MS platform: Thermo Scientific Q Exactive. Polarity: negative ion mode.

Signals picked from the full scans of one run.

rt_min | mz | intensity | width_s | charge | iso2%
13.44 | 88.040 | 3.3e4 | 87 | - | -
13.44 | 189.076 | 1.7e4 | 32 | - | -
13.44 | 145.025 | 1.7e4 | 12 | - | -
13.47 | 72.993 | 8.9e4 | 121 | - | -
13.47 | 345.015 | 6.3e4 | 54 | - | -
13.47 | 99.008 | 5.5e4 | 102 | - | -
13.47 | 529.037 | 3.5e4 | 38 | - | -
13.47 | 256.995 | 2.6e4 | 63 | - | -
13.47 | 427.018 | 1.8e4 | 49 | - | -
13.47 | 531.003 | 1.8e4 | 23 | - | -
13.47 | 305.045 | 1.8e4 | 40 | - | -
13.47 | 490.994 | 1.7e4 | 55 | - | -
13.47 | 146.009 | 1.6e4 | 14 | - | -
13.47 | 112.015 | 1.5e4 | 36 | - | -
13.50 | 447.034 | 8.5e4 | 57 | - | -
13.50 | 305.023 | 7.7e4 | 57 | - | -
13.50 | 165.019 | 5.8e4 | 55 | - | -
13.50 | 147.023 | 4.9e4 | 41 | - | -
13.50 | 323.021 | 4.4e4 | 62 | - | -
13.50 | 201.116 | 3.9e4 | 56 | - | -
13.50 | 306.990 | 3.5e4 | 58 | - | -
13.50 | 132.982 | 3.3e4 | 67 | - | -
13.50 | 75.029 | 2.7e4 | 46 | - | -
13.50 | 269.212 | 2.4e4 | 117 | - | -
13.50 | 381.007 | 2.4e4 | 67 | - | -
13.50 | 187.061 | 2.0e4 | 40 | - | -
13.50 | 131.082 | 2.0e4 | 66 | - | -
13.50 | 125.900 | 1.9e4 | 21 | - | -
13.50 | 613.007 | 1.6e4 | 24 | - | -
13.50 | 507.042 | 1.6e4 | 38 | - | -
13.53 | 174.992 | 1.1e5 | 68 | - | -
13.53 | 141.068 | 9.8e4 | 15 | - | -
13.53 | 387.026 | 4.3e4 | 49 | - | -
13.53 | 428.985 | 1.8e4 | 38 | - | -
13.56 | 145.014 | 1.2e5 | 33 | - | -
13.56 | 146.910 | 4.2e4 | 8 | - | -
13.56 | 200.937 | 3.4e4 | 19 | - | -
13.56 | 120.988 | 2.7e4 | 14 | - | -
13.56 | 470.995 | 2.6e4 | 49 | - | -
13.56 | 74.988 | 2.3e4 | 14 | - | -
13.56 | 97.029 | 2.2e4 | 145 | - | -
13.56 | 116.934 | 2.2e4 | 34 | - | -
13.56 | 126.860 | 2.2e4 | 15 | - | -
13.58 | 368.976 | 2.8e4 | 66 | - | -
13.58 | 299.006 | 2.7e4 | 60 | - | -
13.58 | 182.009 | 2.4e4 | 19 | - | -
13.58 | 187.010 | 2.1e4 | 70 | - | -
13.58 | 282.957 | 1.9e4 | 55 | - | -
13.58 | 175.061 | 1.6e4 | 32 | - | -
13.61 | 390.797 | 1.8e4 | 59 | - | -
13.61 | 117.075 | 1.7e4 | 234 | - | -
13.64 | 74.024 | 7.1e4 | 55 | - | -
13.67 | 94.972 | 7.1e4 | 91 | - | -
13.67 | 113.024 | 5.0e4 | 431 | - | -
13.67 | 76.012 | 4.2e4 | 123 | - | -
13.67 | 131.071 | 3.8e4 | 374 | - | -
13.70 | 105.038 | 4.6e4 | 290 | - | -
13.70 | 96.977 | 3.3e4 | 25 | - | -
13.70 | 121.072 | 2.9e4 | 48 | - | -
13.70 | 141.055 | 2.0e4 | 70 | - | -
13.70 | 308.055 | 1.6e4 | 10 | - | -
13.73 | 304.061 | 6.6e4 | 38 | - | -
13.73 | 325.165 | 2.3e4 | 77 | - | -
13.73 | 145.062 | 2.1e4 | 64 | - | -
13.76 | 92.034 | 5.6e4 | 129 | - | -
13.76 | 102.056 | 5.1e4 | 211 | - | -
13.76 | 250.030 | 1.9e4 | 15 | - | -
13.76 | 127.015 | 1.7e4 | 70 | - | -
13.78 | 183.004 | 5.0e4 | 727 | - | -
13.78 | 238.989 | 1.7e4 | 20 | - | -
13.78 | 260.975 | 1.6e4 | 36 | - | -
13.82 | 160.935 | 2.2e4 | 12 | - | -
13.82 | 222.936 | 1.6e4 | 14 | - | -
13.82 | 117.004 | 1.6e4 | 24 | - | -
13.84 | 203.029 | 7.9e4 | 69 | - | -
13.84 | 325.034 | 3.6e4 | 9 | - | -
13.84 | 343.037 | 3.2e4 | 55 | - | -
13.84 | 215.009 | 3.0e4 | 97 | - | -
13.84 | 158.009 | 2.2e4 | 19 | - | -
13.84 | 170.978 | 2.1e4 | 14 | - | -
13.84 | 125.900 | 2.1e4 | 15 | - | -
13.84 | 113.061 | 1.8e4 | 40 | - | -
13.84 | 187.061 | 1.6e4 | 17 | - | -
13.87 | 204.026 | 3.7e4 | 65 | - | -
13.87 | 134.845 | 2.0e4 | 11 | - | -
13.87 | 382.550 | 2.0e4 | 14 | - | -
13.87 | 86.996 | 1.5e4 | 53 | - | -
13.90 | 188.905 | 5.9e4 | 287 | - | -
13.90 | 77.015 | 2.8e4 | 38 | - | -
13.93 | 194.821 | 3.8e4 | 10 | - | -
13.93 | 353.077 | 3.2e4 | 19 | - | -
13.93 | 425.039 | 2.1e4 | 45 | - | -
13.93 | 406.166 | 1.7e4 | 70 | - | -
13.96 | 116.889 | 8.4e4 | 12 | - | -
13.96 | 178.963 | 5.5e4 | 22 | - | -
13.96 | 147.030 | 3.5e4 | 64 | - | -
13.96 | 264.900 | 2.0e4 | 22 | - | -
13.96 | 90.971 | 1.7e4 | 55 | - | -
13.99 | 200.945 | 1.2e5 | 15 | - | -
13.99 | 98.956 | 8.1e4 | 19 | - | -
13.99 | 260.953 | 4.8e4 | 14 | - | -
13.99 | 282.948 | 4.7e4 | 15 | - | -
13.99 | 178.950 | 4.1e4 | 10 | - | -
13.99 | 136.964 | 3.5e4 | 25 | - | -
13.99 | 216.909 | 3.1e4 | 10 | - | -
13.99 | 342.956 | 2.2e4 | 12 | - | -
13.99 | 196.885 | 1.7e4 | 19 | - | -
14.01 | 74.024 | 6.7e4 | 203 | - | -
14.01 | 118.942 | 5.2e4 | 17 | - | -
14.01 | 181.937 | 4.4e4 | 15 | - | -
14.01 | 96.929 | 2.9e4 | 12 | - | -
14.01 | 238.891 | 2.5e4 | 12 | - | -
14.04 | 115.003 | 8.0e4 | 29 | - | -
14.04 | 100.968 | 2.9e4 | 10 | - | -
14.04 | 90.028 | 1.7e4 | 90 | - | -
14.07 | 166.014 | 6.6e4 | 55 | - | -
14.07 | 122.024 | 6.0e4 | 81 | - | -
14.07 | 328.058 | 5.0e4 | 28 | - | -
14.07 | 174.954 | 4.5e4 | 143 | - | -
14.07 | 343.069 | 3.3e4 | 17 | - | -
14.07 | 198.990 | 2.9e4 | 144 | - | -
14.07 | 376.043 | 2.7e4 | 7 | - | -
14.07 | 398.024 | 2.4e4 | 46 | - | -
14.07 | 136.024 | 2.1e4 | 15 | - | -
14.07 | 132.965 | 1.7e4 | 12 | - | -
14.07 | 152.002 | 1.7e4 | 50 | - | -
14.10 | 173.009 | 1.2e5 | 10 | - | -
14.10 | 99.971 | 7.0e4 | 23 | - | -
14.10 | 129.019 | 4.8e4 | 27 | - | -
14.10 | 98.940 | 2.1e4 | 17 | - | -
14.10 | 320.055 | 1.7e4 | 10 | - | -
14.13 | 338.066 | 1.3e5 | 10 | - | -
14.13 | 346.055 | 7.4e4 | 12 | - | -
14.13 | 78.965 | 5.1e4 | 19 | - | -
14.13 | 178.945 | 4.7e4 | 15 | - | -
14.13 | 204.904 | 4.6e4 | 26 | - | -
14.13 | 357.974 | 3.4e4 | 40 | - | -
14.13 | 110.985 | 3.3e4 | 17 | - | -
14.13 | 571.067 | 3.2e4 | 7 | - | -
14.13 | 225.124 | 3.1e4 | 306 | - | -
14.13 | 202.903 | 3.0e4 | 25 | - | -
14.13 | 318.848 | 2.9e4 | 23 | - | -
14.13 | 79.957 | 2.5e4 | 83 | - | -
14.13 | 360.048 | 2.3e4 | 7 | - | -
14.13 | 206.906 | 2.1e4 | 19 | - | -
14.13 | 327.181 | 1.9e4 | 113 | - | -
14.13 | 85.974 | 1.9e4 | 41 | - | -
14.16 | 164.895 | 1.0e5 | 23 | - | -
14.16 | 239.871 | 1.0e5 | 21 | - | -
14.16 | 158.893 | 9.5e4 | 24 | - | -
14.16 | 236.870 | 9.3e4 | 24 | - | -
14.16 | 177.903 | 5.5e4 | 31 | - | -
14.16 | 176.949 | 4.4e4 | 17 | - | -
14.16 | 322.043 | 2.8e4 | 46 | - | -
14.16 | 201.116 | 2.3e4 | 56 | - | -
14.16 | 224.835 | 1.7e4 | 13 | - | -
14.16 | 239.945 | 1.6e4 | 10 | - | -
14.18 | 279.996 | 1.3e5 | 42 | - | -
14.18 | 161.894 | 1.0e5 | 23 | - | -
14.18 | 242.872 | 8.8e4 | 23 | - | -
14.18 | 159.939 | 8.4e4 | 26 | - | -
14.18 | 133.923 | 5.4e4 | 31 | - | -
14.18 | 118.899 | 5.1e4 | 38 | - | -
14.18 | 134.944 | 4.8e4 | 23 | - | -
14.18 | 132.030 | 4.6e4 | 35 | - | -
14.18 | 217.853 | 4.0e4 | 16 | - | -
14.18 | 97.931 | 3.6e4 | 43 | - | -
14.18 | 117.919 | 3.2e4 | 23 | - | -
14.18 | 359.064 | 3.2e4 | 8 | - | -
14.18 | 198.905 | 3.1e4 | 21 | - | -
14.18 | 323.028 | 2.7e4 | 17 | - | -
14.18 | 200.858 | 2.3e4 | 13 | - | -
14.18 | 178.844 | 2.3e4 | 15 | - | -
14.18 | 99.003 | 2.0e4 | 17 | - | -
14.18 | 272.088 | 2.0e4 | 38 | - | -
14.18 | 281.992 | 1.8e4 | 9 | - | -
14.18 | 200.903 | 1.8e4 | 21 | - | -
14.21 | 662.101 | 9.4e4 | 18 | 1 | -
14.21 | 290.893 | 9.3e4 | 24 | 1 | -
14.21 | 276.874 | 8.7e4 | 19 | 1 | -
14.21 | 316.926 | 7.1e4 | 24 | - | -
14.21 | 200.892 | 6.8e4 | 17 | - | -
14.21 | 332.940 | 4.5e4 | 37 | - | -
14.21 | 239.077 | 3.8e4 | 82 | - | -
14.21 | 156.944 | 3.8e4 | 40 | - | -
14.21 | 100.933 | 3.6e4 | 31 | - | -
14.21 | 336.878 | 3.1e4 | 12 | - | -
14.21 | 237.068 | 3.0e4 | 26 | - | -
14.21 | 199.897 | 2.6e4 | 14 | - | -
14.21 | 219.942 | 2.4e4 | 30 | - | -
14.21 | 97.976 | 2.2e4 | 35 | - | -
14.21 | 167.071 | 1.9e4 | 168 | - | -
14.21 | 195.993 | 1.7e4 | 16 | - | -
14.24 | 201.906 | 1.3e5 | 26 | - | -
14.24 | 350.860 | 1.2e5 | 28 | 1 | 33
14.24 | 294.831 | 9.7e4 | 16 | 1 | -
14.24 | 176.895 | 8.1e4 | 28 | - | -
14.24 | 270.888 | 6.8e4 | 28 | - | -
14.24 | 140.964 | 5.9e4 | 14 | - | -
14.24 | 220.913 | 4.9e4 | 26 | - | -
14.24 | 121.013 | 4.6e4 | 14 | - | -
14.24 | 142.944 | 4.3e4 | 19 | - | -
14.24 | 118.051 | 3.9e4 | 95 | - | -
14.24 | 159.919 | 3.6e4 | 26 | - | -
14.24 | 279.883 | 3.2e4 | 23 | - | -
14.24 | 236.835 | 2.9e4 | 38 | - | -
14.24 | 175.934 | 2.7e4 | 31 | - | -
14.24 | 227.830 | 2.7e4 | 31 | - | -
14.24 | 130.929 | 2.6e4 | 42 | - | -
14.24 | 340.796 | 2.5e4 | 15 | - | -
14.24 | 101.924 | 2.4e4 | 31 | - | -
14.24 | 156.921 | 2.2e4 | 19 | - | -
14.24 | 75.029 | 1.9e4 | 14 | - | -
14.24 | 117.887 | 1.8e4 | 23 | - | -
14.24 | 260.906 | 1.7e4 | 14 | - | -
14.24 | 178.903 | 1.6e4 | 10 | - | -
14.27 | 356.977 | 8.0e4 | 40 | - | -
14.27 | 162.913 | 6.9e4 | 26 | - | -
14.27 | 134.844 | 4.8e4 | 23 | - | -
14.27 | 392.907 | 4.1e4 | 28 | - | -
14.27 | 316.890 | 3.8e4 | 28 | - | -
14.27 | 198.931 | 3.4e4 | 26 | - | -
14.27 | 138.890 | 3.3e4 | 28 | - | -
14.27 | 312.935 | 2.9e4 | 30 | - | -
14.27 | 256.846 | 2.4e4 | 17 | - | -
14.27 | 252.947 | 2.3e4 | 21 | - | -
14.27 | 203.904 | 2.1e4 | 19 | - | -
14.27 | 338.795 | 1.9e4 | 13 | - | -
14.27 | 258.920 | 1.7e4 | 9 | - | -
14.27 | 296.919 | 1.6e4 | 12 | - | -
14.30 | 315.928 | 9.1e4 | 37 | - | -
14.30 | 326.110 | 7.6e4 | 303 | - | -
14.30 | 100.926 | 7.2e4 | 49 | - | -
14.30 | 284.919 | 6.9e4 | 35 | - | -
14.30 | 193.910 | 6.8e4 | 287 | - | -
14.30 | 177.908 | 5.3e4 | 21 | - | -
14.30 | 150.889 | 5.0e4 | 44 | - | -
14.30 | 113.926 | 4.8e4 | 31 | - | -
14.30 | 139.023 | 4.5e4 | 157 | - | -
14.30 | 210.900 | 4.3e4 | 30 | - | -
14.30 | 178.911 | 3.2e4 | 24 | - | -
14.30 | 258.940 | 2.1e4 | 12 | - | -
14.30 | 214.859 | 2.0e4 | 14 | - | -
14.30 | 368.870 | 1.9e4 | 26 | - | -
14.33 | 229.009 | 5.1e4 | 329 | - | -
14.33 | 179.056 | 3.9e4 | 143 | - | -
14.35 | 393.101 | 2.5e4 | 23 | - | -
14.35 | 117.075 | 1.8e4 | 91 | - | -
14.39 | 194.991 | 9.4e4 | 25 | - | -
14.39 | 86.025 | 6.2e4 | 33 | - | -
14.39 | 633.126 | 3.4e4 | 14 | - | -
14.39 | 108.045 | 2.2e4 | 110 | - | -
14.39 | 147.012 | 1.7e4 | 143 | - | -
14.42 | 305.068 | 8.4e4 | 25 | 2 | -
14.42 | 426.022 | 8.2e4 | 35 | - | -
14.42 | 104.035 | 6.7e4 | 71 | - | -
14.42 | 265.042 | 4.0e4 | 20 | - | -
14.42 | 742.067 | 3.2e4 | 18 | - | -
14.42 | 121.072 | 2.7e4 | 26 | - | -
14.42 | 340.925 | 2.4e4 | 33 | - | -
14.42 | 325.967 | 1.8e4 | 14 | - | -
14.42 | 86.996 | 1.6e4 | 35 | - | -
14.45 | 125.097 | 2.9e4 | 306 | - | -
14.45 | 300.968 | 1.8e4 | 11 | - | -
14.45 | 80.917 | 1.8e4 | 107 | - | -
14.45 | 336.964 | 1.8e4 | 18 | - | -
14.45 | 158.082 | 1.6e4 | 16 | - | -
14.48 | 143.915 | 1.1e5 | 54 | - | -
14.48 | 227.087 | 3.2e4 | 125 | - | -
14.48 | 259.990 | 2.1e4 | 16 | - | -
14.48 | 357.174 | 1.8e4 | 18 | - | -
14.51 | 391.908 | 2.9e4 | 27 | - | -
14.51 | 280.004 | 2.3e4 | 25 | - | -
14.51 | 198.954 | 2.2e4 | 34 | - | -
14.51 | 172.098 | 1.7e4 | 11 | - | -
14.51 | 178.960 | 1.6e4 | 14 | - | -
14.54 | 94.951 | 3.6e4 | 37 | - | -
14.54 | 154.940 | 3.4e4 | 37 | - | -
14.54 | 118.975 | 3.0e4 | 39 | - | -
14.54 | 163.025 | 1.6e4 | 48 | - | -
14.59 | 217.011 | 1.5e4 | 37 | - | -
14.63 | 156.066 | 1.8e4 | 50 | - | -
14.63 | 194.994 | 1.8e4 | 19 | - | -
14.66 | 147.023 | 5.7e4 | 29 | - | -
14.66 | 116.888 | 2.7e4 | 55 | - | -
14.66 | 74.032 | 2.0e4 | 381 | - | -
14.69 | 305.023 | 4.1e4 | 38 | - | -
14.69 | 324.083 | 2.5e4 | 17 | - | -
14.69 | 136.016 | 2.4e4 | 247 | - | -
14.69 | 122.985 | 2.3e4 | 17 | - | -
14.69 | 304.939 | 2.2e4 | 23 | - | -
14.69 | 157.976 | 2.1e4 | 111 | - | -
14.69 | 244.961 | 1.9e4 | 112 | - | -
14.69 | 346.065 | 1.6e4 | 12 | - | -
14.69 | 194.818 | 1.6e4 | 67 | - | -
14.71 | 101.981 | 1.2e5 | 51 | - | -
14.71 | 121.014 | 8.6e4 | 219 | - | -
14.71 | 176.983 | 8.2e4 | 73 | - | -
14.71 | 145.970 | 7.2e4 | 53 | - | -
14.71 | 310.935 | 5.8e4 | 24 | - | -
14.71 | 144.975 | 5.2e4 | 28 | - | -
14.71 | 352.945 | 4.8e4 | 24 | - | -
14.71 | 116.972 | 3.7e4 | 29 | - | -
14.71 | 368.976 | 3.7e4 | 21 | - | -
14.71 | 122.024 | 3.7e4 | 25 | - | -
14.71 | 147.963 | 3.6e4 | 46 | - | -
14.71 | 387.026 | 3.3e4 | 28 | - | -
14.71 | 289.948 | 2.9e4 | 46 | - | -
14.71 | 428.067 | 2.5e4 | 12 | - | -
14.71 | 126.860 | 2.4e4 | 26 | - | -
14.71 | 446.963 | 1.8e4 | 29 | - | -
14.71 | 247.937 | 1.8e4 | 36 | - | -
14.71 | 273.917 | 1.8e4 | 34 | - | -
14.71 | 222.936 | 1.6e4 | 25 | - | -
14.74 | 270.942 | 1.2e5 | 33 | - | -
14.74 | 286.973 | 9.5e4 | 30 | - | -
14.74 | 228.931 | 8.6e4 | 33 | - | -
14.74 | 127.001 | 7.6e4 | 33 | - | -
14.74 | 263.012 | 6.4e4 | 33 | - | -
14.74 | 188.939 | 5.9e4 | 61 | - | -
14.74 | 410.987 | 3.3e4 | 23 | - | -
14.74 | 434.948 | 2.4e4 | 12 | - | -
14.74 | 331.958 | 2.0e4 | 40 | - | -
14.74 | 272.921 | 1.8e4 | 27 | - | -
14.74 | 127.996 | 1.7e4 | 29 | - | -
14.74 | 312.914 | 1.6e4 | 15 | - | -
14.77 | 143.021 | 1.1e5 | 36 | - | -
14.77 | 142.996 | 7.4e4 | 50 | - | -
14.77 | 148.970 | 6.3e4 | 67 | - | -
14.77 | 100.985 | 5.9e4 | 29 | - | -
14.77 | 345.015 | 5.1e4 | 27 | - | -
14.77 | 249.955 | 4.2e4 | 70 | - | -
14.77 | 294.903 | 4.0e4 | 26 | - | -
14.77 | 376.906 | 3.0e4 | 22 | - | -
14.77 | 126.859 | 2.9e4 | 112 | - | -
14.77 | 334.896 | 2.5e4 | 26 | - | -
14.77 | 392.937 | 2.3e4 | 24 | - | -
14.77 | 427.018 | 2.1e4 | 10 | - | -
14.77 | 268.924 | 2.0e4 | 26 | - | -
14.77 | 450.979 | 1.7e4 | 19 | - | -
14.77 | 355.920 | 1.7e4 | 26 | - | -
14.77 | 400.867 | 1.6e4 | 12 | - | -
14.80 | 162.960 | 1.0e5 | 56 | - | -
14.80 | 328.984 | 7.8e4 | 28 | - | -
14.80 | 211.882 | 6.8e4 | 64 | - | -
14.80 | 206.950 | 2.4e4 | 39 | - | -
14.83 | 130.060 | 2.1e4 | 64 | - | -
14.83 | 134.973 | 2.0e4 | 82 | - | -
14.83 | 150.056 | 1.7e4 | 97 | - | -
14.83 | 157.023 | 1.7e4 | 37 | - | -
14.86 | 447.034 | 2.0e4 | 66 | - | -
14.86 | 293.999 | 1.6e4 | 23 | - | -
14.88 | 257.015 | 3.8e4 | 120 | - | -
14.88 | 364.960 | 3.5e4 | 84 | - | -
14.88 | 119.058 | 3.2e4 | 42 | - | -
14.88 | 126.950 | 2.8e4 | 16 | - | -
14.88 | 121.072 | 2.4e4 | 34 | - | -
14.88 | 313.909 | 2.1e4 | 32 | - | -
14.91 | 282.957 | 7.2e4 | 113 | - | -
14.91 | 146.908 | 5.4e4 | 17 | - | -
14.91 | 207.945 | 4.1e4 | 77 | - | -
14.94 | 154.941 | 2.8e4 | 10 | - | -
14.94 | 92.025 | 1.7e4 | 18 | - | -
15.00 | 119.059 | 2.9e4 | 5 | - | -
15.00 | 94.952 | 2.7e4 | 10 | - | -
15.00 | 126.951 | 2.5e4 | 5 | - | -
15.00 | 118.976 | 2.4e4 | 10 | - | -
15.00 | 198.954 | 1.8e4 | 81 | - | -
15.00 | 164.071 | 1.6e4 | 32 | - | -
15.03 | 221.030 | 7.1e4 | 123 | - | -
15.03 | 120.987 | 2.6e4 | 69 | - | -
15.03 | 240.947 | 2.1e4 | 97 | - | -
15.03 | 213.149 | 1.7e4 | 169 | - | -
15.03 | 307.079 | 1.7e4 | 25 | - | -
15.04 | 154.940 | 4.0e4 | 52 | - | -
15.04 | 548.015 | 3.8e4 | 280 | - | -
15.04 | 202.029 | 3.2e4 | 3 | - | -
15.04 | 116.080 | 1.7e4 | 48 | - | -
15.04 | 90.028 | 1.6e4 | 39 | - | -
15.05 | 252.930 | 1.7e4 | 62 | - | -
15.08 | 83.050 | 1.7e4 | 6 | - | -
15.09 | 225.994 | 2.4e4 | 106 | - | -
15.09 | 293.015 | 1.9e4 | 40 | - | -
15.09 | 295.182 | 1.8e4 | 126 | - | -
15.09 | 285.026 | 1.6e4 | 32 | - | -
15.09 | 94.951 | 3.6e4 | 52 | - | -
15.09 | 118.975 | 3.3e4 | 67 | - | -
15.10 | 295.085 | 1.9e4 | 105 | - | -
15.11 | 141.069 | 9.9e4 | 2 | - | -
15.11 | 173.957 | 6.7e4 | 130 | - | -
15.12 | 141.071 | 9.3e4 | 2 | - | -
15.12 | 140.964 | 9.0e4 | 1 | - | -
15.12 | 119.059 | 2.7e4 | 4 | - | -
15.13 | 147.022 | 4.3e4 | 10 | - | -
15.13 | 77.015 | 2.3e4 | 5 | - | -
15.14 | 232.924 | 4.6e4 | 126 | - | -
15.17 | 141.069 | 9.6e4 | 6 | - | -
15.17 | 95.010 | 3.4e4 | 11 | - | -
15.17 | 126.950 | 2.7e4 | 13 | - | -
15.18 | 116.972 | 3.8e4 | 8 | - | -
